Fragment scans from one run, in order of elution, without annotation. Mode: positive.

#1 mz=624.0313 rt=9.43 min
622.029	100
558.018	6
540.005	17
477.989	4

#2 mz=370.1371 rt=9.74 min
327.189	8
286.118	14
285.112	30
254.091	8
253.087	20
225.093	14
219.065	9
215.014	8
178.057	17
177.092	8
177.054	100
175.078	11
161.059	29
151.078	18
151.037	11
149.060	8
146.033	13
145.029	55
145.003	7
137.062	11
136.052	7
117.034	12

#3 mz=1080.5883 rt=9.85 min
1080.590	100
1035.361	9
1025.923	11
804.885	9
774.460	11
701.303	9
688.680	10
688.330	9
593.149	13
548.780	10
528.223	9
470.196	10
443.094	9
371.206	9
355.228	9
337.180	10
321.238	12
301.109	12
247.189	11
241.154	9
155.064	11
141.059	11

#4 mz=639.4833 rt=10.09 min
639.483	8
602.158	9
501.003	9
457.323	7
381.117	11
364.221	10
363.215	100
361.228	7
357.896	8
345.191	13
341.203	10
329.281	7
329.209	7
319.217	13
296.204	10
295.144	9
280.130	7
275.149	17
257.141	8
222.992	7
130.908	8
125.035	7

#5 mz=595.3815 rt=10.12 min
595.380	86
535.286	8
451.259	8
420.168	8
399.272	9
336.192	9
327.236	14
320.229	20
319.224	100
317.214	10
315.230	8
313.203	12
309.160	8
302.144	9
301.139	44
299.158	14
275.146	11
243.146	8
205.204	8
205.110	10
188.994	8
139.994	8

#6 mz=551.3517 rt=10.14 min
551.356	100
525.269	10
495.237	7
463.286	7
415.210	7
413.210	10
409.235	9
355.205	8
353.170	7
351.176	8
349.241	11
332.148	11
327.218	7
300.120	7
285.172	14
275.152	8
272.158	7
250.009	8
236.989	7
230.136	8
179.987	10
156.076	12

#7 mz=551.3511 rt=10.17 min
551.353	100
535.285	8
526.285	8
509.249	11
465.233	8
456.271	8
413.221	10
381.020	8
353.162	11
350.157	8
345.195	11
327.186	8
323.260	11
275.144	9
257.145	9
249.033	8
215.090	13
198.979	8
187.140	8
181.093	8
175.967	8
133.080	9

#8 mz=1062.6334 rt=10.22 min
1062.634	100
1060.916	2
1059.557	4
1044.721	3
1040.684	3
985.150	3
893.361	3
864.474	3
773.526	3
745.349	3
740.225	3
691.367	3
689.341	3
579.269	3
563.254	2
533.329	3
501.777	3
379.176	3
353.202	3
327.210	2
205.062	3
129.100	2

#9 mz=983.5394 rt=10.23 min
983.536	100
958.358	4
826.960	4
783.787	6
714.812	5
654.753	4
611.452	5
610.327	4
577.329	4
571.170	4
570.220	4
539.803	4
503.261	5
440.696	9
414.221	5
333.156	4
246.115	4
235.099	4
223.063	4
206.091	5
178.054	4
177.061	4

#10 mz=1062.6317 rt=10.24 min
1062.636	100
1020.169	3
999.464	3
802.991	3
707.750	3
705.747	3
691.499	3
668.357	4
663.131	3
601.772	3
566.622	4
528.309	3
381.206	3
345.228	4
326.930	3
323.245	3
245.161	3
205.124	3
201.082	4
196.135	3
131.072	3
87.023	3

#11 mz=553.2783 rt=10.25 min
553.280	100
551.354	44
545.512	7
526.295	7
525.330	9
525.278	9
510.252	19
509.256	23
465.244	7
449.275	7
435.232	7
434.363	7
433.254	8
430.227	7
422.212	7
327.219	7
323.288	7
301.130	10
262.147	8
193.060	7
174.977	7
143.125	7

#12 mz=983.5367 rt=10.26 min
983.532	100
731.381	12
714.641	10
693.801	11
663.669	11
642.673	11
615.183	15
605.949	11
566.760	11
546.083	10
452.018	12
447.137	11
433.258	11
415.246	10
384.204	13
355.205	11
333.144	11
265.161	13
221.214	11
155.067	14
151.144	12
105.063	11

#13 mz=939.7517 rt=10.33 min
641.492	10
640.490	40
639.487	100
375.242	21
358.234	7
357.231	35
340.224	5
339.221	21

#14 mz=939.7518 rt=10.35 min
641.491	8
640.490	35
639.487	100
375.241	14
358.234	6
357.231	34
339.221	17

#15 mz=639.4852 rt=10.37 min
639.486	28
376.235	10
375.241	34
359.233	8
358.233	31
357.230	92
343.222	8
342.214	5
341.209	11
340.223	11
339.219	100
323.255	5
322.219	7
321.208	18

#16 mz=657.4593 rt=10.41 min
655.456	10
373.197	11
359.192	8
357.193	19
356.195	35
355.192	100
354.193	14
340.189	10
339.182	28
338.184	23
337.181	92
336.175	32
335.165	9
301.113	7
299.116	17
271.085	13
215.056	8
203.021	10
199.024	10
189.006	10
185.011	10
170.995	13

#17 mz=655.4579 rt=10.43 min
655.458	8
373.194	8
357.194	12
356.195	21
355.192	100
354.189	18
353.198	5
339.182	22
338.185	14
337.182	76
336.175	32
335.166	15
299.114	12
271.084	10
256.074	4
252.081	6
238.061	5
215.056	6
213.042	5
199.026	6
189.006	5
185.012	8

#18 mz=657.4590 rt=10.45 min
657.461	8
655.456	7
373.199	13
357.196	22
356.195	30
355.192	100
354.189	17
341.177	12
340.180	8
339.181	26
338.183	29
337.180	90
336.174	25
335.165	10
299.114	13
289.090	9
271.085	12
203.020	6
199.026	12
189.004	14
185.010	11
170.995	14

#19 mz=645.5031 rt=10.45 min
346.241	24
345.237	100
343.218	12

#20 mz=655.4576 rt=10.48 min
655.454	11
373.193	8
358.198	6
357.194	17
356.194	23
355.191	100
354.191	23
353.189	9
339.184	30
338.184	17
337.181	92
336.176	43
335.169	11
299.115	18
271.085	12
266.093	8
252.083	8
238.066	8
199.021	5
189.005	6
185.010	13
170.995	8

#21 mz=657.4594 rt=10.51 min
655.452	8
373.191	13
357.192	13
356.194	19
355.192	100
354.188	12
341.176	8
340.185	7
339.181	26
338.183	11
337.180	86
336.174	27
335.158	8
301.108	8
299.116	24
271.083	16
213.040	7
191.005	7
189.004	6
185.010	12
174.990	9
170.997	6

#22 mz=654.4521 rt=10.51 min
373.193	14
372.196	6
371.187	21
357.192	18
356.195	25
355.192	100
354.189	21
353.190	10
339.182	23
338.185	16
337.182	78
336.175	47
335.167	12
299.113	12
271.082	12
269.089	6
252.078	13
238.065	8
198.036	8
189.004	6
185.011	7
170.995	7

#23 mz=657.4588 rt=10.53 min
373.192	16
359.193	8
358.198	7
357.195	22
356.195	20
355.192	100
354.191	13
339.182	28
338.183	20
337.181	87
336.174	25
335.164	12
301.107	13
299.114	23
273.077	7
271.086	17
252.080	9
203.019	8
199.026	13
189.006	8
185.011	9
170.993	8

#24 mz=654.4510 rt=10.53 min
373.193	17
372.194	6
371.186	18
357.193	13
356.194	22
355.192	100
354.192	19
353.191	8
339.182	18
338.184	11
337.181	68
336.175	42
335.173	6
334.162	6
299.114	8
271.085	10
255.089	6
252.078	10
238.066	8
215.057	8
189.004	7
185.009	10

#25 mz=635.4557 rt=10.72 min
635.455	29
374.231	7
373.225	37
356.218	16
355.215	100
339.221	7
339.198	7
338.214	7
337.206	40
333.241	4
328.234	5
327.228	7
322.238	4
321.237	12

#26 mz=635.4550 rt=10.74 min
635.451	32
375.227	6
374.229	17
373.224	61
356.216	29
355.215	100
341.201	8
339.208	7
338.210	9
337.205	53
335.225	5
333.240	5
328.228	5
321.239	19

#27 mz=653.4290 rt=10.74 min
653.425	19
651.428	10
391.198	20
375.182	19
374.193	17
373.189	50
372.191	23
371.188	100
370.189	15
357.174	10
355.181	29
354.178	12
353.176	34
352.170	14
299.117	13
289.094	14
284.093	10
271.083	31
257.065	10
217.051	11
215.057	23
185.012	10

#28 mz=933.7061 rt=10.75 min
637.459	10
636.457	39
635.455	100
373.225	11
356.220	5
355.214	25
337.204	11

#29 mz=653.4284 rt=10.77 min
653.431	20
651.426	12
391.201	14
375.184	22
374.190	19
373.188	88
372.192	29
371.186	100
370.189	13
355.181	41
353.176	48
352.170	18
350.155	15
321.235	10
299.116	25
289.097	13
285.098	10
284.092	20
272.085	14
271.084	36
217.054	12
215.058	35

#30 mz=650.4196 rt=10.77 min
391.198	7
373.187	35
372.189	23
371.187	100
370.191	11
369.191	11
355.179	19
354.185	7
353.177	40
352.171	21
350.266	7
350.151	20
334.155	13
332.142	6
321.241	14
308.181	12
299.114	9
295.100	8
271.084	14
215.058	13
203.015	6
173.007	6

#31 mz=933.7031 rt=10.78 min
637.459	9
636.459	34
635.455	100
373.224	16
356.217	8
355.215	24
337.204	14

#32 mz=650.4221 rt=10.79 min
650.416	10
391.197	8
374.191	8
373.187	47
372.192	17
371.187	100
370.194	27
369.195	10
355.177	21
353.176	42
352.173	20
350.265	12
350.157	14
334.159	11
322.241	10
321.238	19
308.182	8
299.110	10
285.094	11
271.083	24
215.058	32
185.010	8

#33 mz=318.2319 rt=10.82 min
303.229	32
300.268	31
299.255	43
282.249	36
281.252	29
263.237	31
254.253	34
253.250	59
245.229	63
235.239	29
169.155	27
169.070	39
163.147	36
163.043	31
151.150	35
147.116	55
141.127	100
123.117	48
119.085	36
111.114	54
109.101	77
105.069	32

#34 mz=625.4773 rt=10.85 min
623.030	12
622.029	30
540.005	5
329.241	5
328.233	24
327.230	100
325.213	5
323.247	4
322.245	8
321.240	27

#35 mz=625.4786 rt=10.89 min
623.032	16
622.027	46
540.006	4
477.987	5
328.232	24
327.229	100
325.210	4
322.243	13
321.239	38

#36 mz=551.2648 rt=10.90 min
551.266	100
537.241	7
536.263	5
535.262	5
533.253	5
525.279	5
524.274	17
523.269	53
522.248	5
508.240	7
496.280	12
495.271	12
477.234	6
451.247	11
450.237	6
449.229	13
436.234	9
435.222	8
424.263	7
423.255	10
373.225	8
355.211	8

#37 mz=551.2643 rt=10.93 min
551.264	100
536.242	7
535.264	6
524.275	20
523.269	48
508.241	9
497.292	5
496.280	7
495.273	10
494.245	7
463.227	5
452.249	5
451.254	8
436.226	9
417.200	5
352.166	6
347.678	5
337.205	7
327.230	5
249.039	5
226.148	5
224.154	5

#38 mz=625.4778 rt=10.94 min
623.366	7
623.033	40
622.029	100
559.015	5
558.018	8
541.009	7
540.003	18
477.992	10
455.986	6
393.967	8
329.237	5
328.232	15
327.229	57
325.212	6
323.251	5
322.242	10
321.240	22

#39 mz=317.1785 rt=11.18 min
317.177	100
315.262	9
268.939	9
209.094	15
205.079	9
168.095	17
163.145	13
163.048	9
161.144	10
155.087	8
151.107	16
147.088	11
137.128	10
135.122	14
133.029	10
131.091	13
130.047	11
128.985	9
110.976	13
109.101	18
107.070	9
95.086	17

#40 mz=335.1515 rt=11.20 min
225.043	39
203.019	48
199.026	49
199.003	39
189.006	96
187.004	38
185.009	65
184.986	40
176.986	38
174.989	90
170.994	100
169.014	48
167.002	51
164.996	56
154.997	64
153.993	39
152.996	53
151.004	45
142.995	41
140.987	72
131.000	72
112.987	41

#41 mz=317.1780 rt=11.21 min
317.178	100
278.224	22
259.127	13
245.105	17
243.202	13
243.090	14
227.152	14
227.093	15
203.088	11
177.122	11
173.066	12
161.015	14
159.093	11
149.093	11
145.063	11
110.992	11
110.975	18
109.099	14
107.086	11
97.965	18
97.068	11
95.088	19

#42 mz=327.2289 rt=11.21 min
327.228	100
325.218	10
317.169	10
307.203	7
303.188	12
287.191	6
285.193	6
285.170	6
251.240	6
249.218	7
213.987	6
197.136	6
183.121	6
177.161	6
174.983	6
149.035	6
136.143	6
135.085	6
133.983	6
121.101	6
116.895	8
107.084	7

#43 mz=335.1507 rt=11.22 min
225.041	38
197.008	49
189.004	99
185.010	54
184.988	64
182.993	57
181.011	44
177.023	49
176.991	37
174.990	84
170.993	98
169.014	71
165.019	47
164.996	46
157.018	56
156.992	37
155.001	81
153.991	56
142.999	37
140.984	100
139.008	35
128.982	45

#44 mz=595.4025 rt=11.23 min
337.189	5
336.193	18
335.188	68
327.224	4
321.235	4
319.181	5
318.182	19
317.221	7
317.178	100
315.193	5
301.204	8

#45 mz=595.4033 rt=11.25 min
337.180	5
336.190	9
335.189	54
318.181	26
317.179	100
315.191	4
301.148	8

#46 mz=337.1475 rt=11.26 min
317.183	48
199.003	29
191.004	57
189.007	100
187.004	38
186.984	40
185.010	35
178.991	31
176.987	37
174.990	65
172.991	27
170.993	47
168.994	50
167.014	30
166.995	41
165.023	35
163.006	26
156.982	37
155.001	44
142.998	45
140.986	69
139.004	27

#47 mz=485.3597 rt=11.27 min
485.361	100
479.888	10
375.327	10
367.287	9
357.130	11
350.233	9
341.200	9
332.293	9
322.273	10
322.143	9
318.187	15
317.191	15
275.073	10
234.104	10
209.102	9
205.119	9
200.119	11
199.013	11
195.087	9
187.070	12
177.050	10
105.074	9

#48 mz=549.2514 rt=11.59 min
549.249	100
546.493	12
523.266	27
522.273	13
521.248	31
495.280	18
493.268	16
484.283	11
479.283	18
467.181	11
461.195	13
415.882	11
415.298	11
378.998	12
286.171	11
269.253	11
223.099	11
219.153	12
161.133	11
136.038	11
135.113	13
101.072	11

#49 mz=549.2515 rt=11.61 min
549.252	59
546.482	29
532.297	25
526.421	23
523.270	100
522.256	22
521.245	53
515.262	31
495.269	56
477.229	27
475.244	21
463.204	27
461.193	31
450.250	25
449.264	26
423.252	35
403.083	23
355.015	20
346.146	24
327.251	21
279.137	21
119.085	21

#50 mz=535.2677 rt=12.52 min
535.271	100
510.290	8
509.291	26
508.245	13
507.273	7
450.233	5
449.231	8
447.218	6
437.269	14
435.251	11
431.108	5
413.092	5
397.080	9
396.089	6
339.025	6
317.001	6
312.967	5
296.972	7
284.980	6
268.941	5
256.936	6
240.907	9

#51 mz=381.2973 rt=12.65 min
213.044	32
199.027	52
199.004	32
195.067	37
191.004	35
189.006	100
187.006	27
185.010	86
181.053	38
176.985	31
174.988	64
172.990	42
170.995	86
169.016	30
167.036	36
167.009	29
157.015	33
155.014	27
153.021	29
152.994	27
143.000	56
130.999	54

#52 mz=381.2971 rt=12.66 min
207.064	19
203.022	41
199.026	44
199.003	46
191.002	32
190.006	24
189.006	51
187.007	37
185.010	100
184.986	41
181.050	32
179.011	18
176.987	21
174.989	50
171.029	29
170.995	49
167.037	24
157.016	23
152.994	18
143.003	20
132.995	19
131.001	54

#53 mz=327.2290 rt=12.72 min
327.231	100
325.220	8
269.113	8
261.892	9
251.764	8
238.872	10
235.895	10
233.899	17
228.895	16
222.872	8
220.874	13
217.883	11
215.891	16
206.231	7
203.891	8
192.870	11
189.055	7
179.101	8
173.132	10
158.097	7
124.089	8
115.962	12

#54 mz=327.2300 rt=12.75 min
327.229	100
291.815	8
283.812	8
261.892	11
243.882	8
238.885	8
235.917	10
233.903	13
228.898	16
222.866	11
219.115	9
217.883	13
215.891	15
203.869	8
202.873	8
199.892	8
166.088	8
158.973	8
149.130	9
135.113	8
115.964	25
109.101	9

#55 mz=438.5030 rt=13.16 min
438.507	100
367.253	11
271.328	15
270.315	11
242.288	18
215.053	14
214.243	14
197.058	18
192.004	11
187.030	11
185.033	11
184.888	17
182.039	13
179.019	11
173.013	24
171.033	14
170.046	11
167.007	15
158.995	13
153.056	12
141.963	11
138.966	12

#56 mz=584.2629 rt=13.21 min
584.263	7
301.152	5
300.143	25
299.140	100
298.127	5
297.119	5
287.133	10
286.131	28
269.102	4
227.121	4

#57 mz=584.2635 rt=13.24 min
584.256	5
300.141	29
299.139	100
297.128	7
287.133	9
286.131	22
285.125	4
271.111	7
269.106	5
227.118	6
224.103	6

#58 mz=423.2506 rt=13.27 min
395.237	24
377.216	28
359.213	48
341.197	21
203.021	22
199.025	41
197.061	28
189.008	24
185.010	35
184.984	29
174.991	96
173.011	71
172.990	29
170.994	53
169.031	37
160.988	26
158.995	100
155.017	27
143.000	22
130.999	44
118.965	35
116.983	29

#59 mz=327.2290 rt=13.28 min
327.229	100
325.217	14
325.138	11
298.147	11
285.278	24
270.850	12
257.272	16
256.262	34
235.899	13
232.866	14
223.123	12
222.872	11
220.873	15
215.897	11
192.877	19
185.877	15
165.116	11
158.155	13
131.088	11
128.063	12
126.970	13
107.086	11

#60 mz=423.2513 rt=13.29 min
359.209	35
341.199	87
199.027	46
189.006	72
187.006	39
185.010	65
184.985	50
181.052	38
177.004	65
174.994	87
173.011	77
172.989	54
170.996	100
167.033	55
167.011	43
159.031	40
158.994	73
157.012	38
156.980	44
153.020	51
142.998	39
131.000	52

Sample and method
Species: Homo sapiens
MS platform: maXis
Study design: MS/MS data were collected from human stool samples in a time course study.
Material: stool
Method: maXis instrument, MS/MS
Data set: Human Stool Study from Human Stool
Accession: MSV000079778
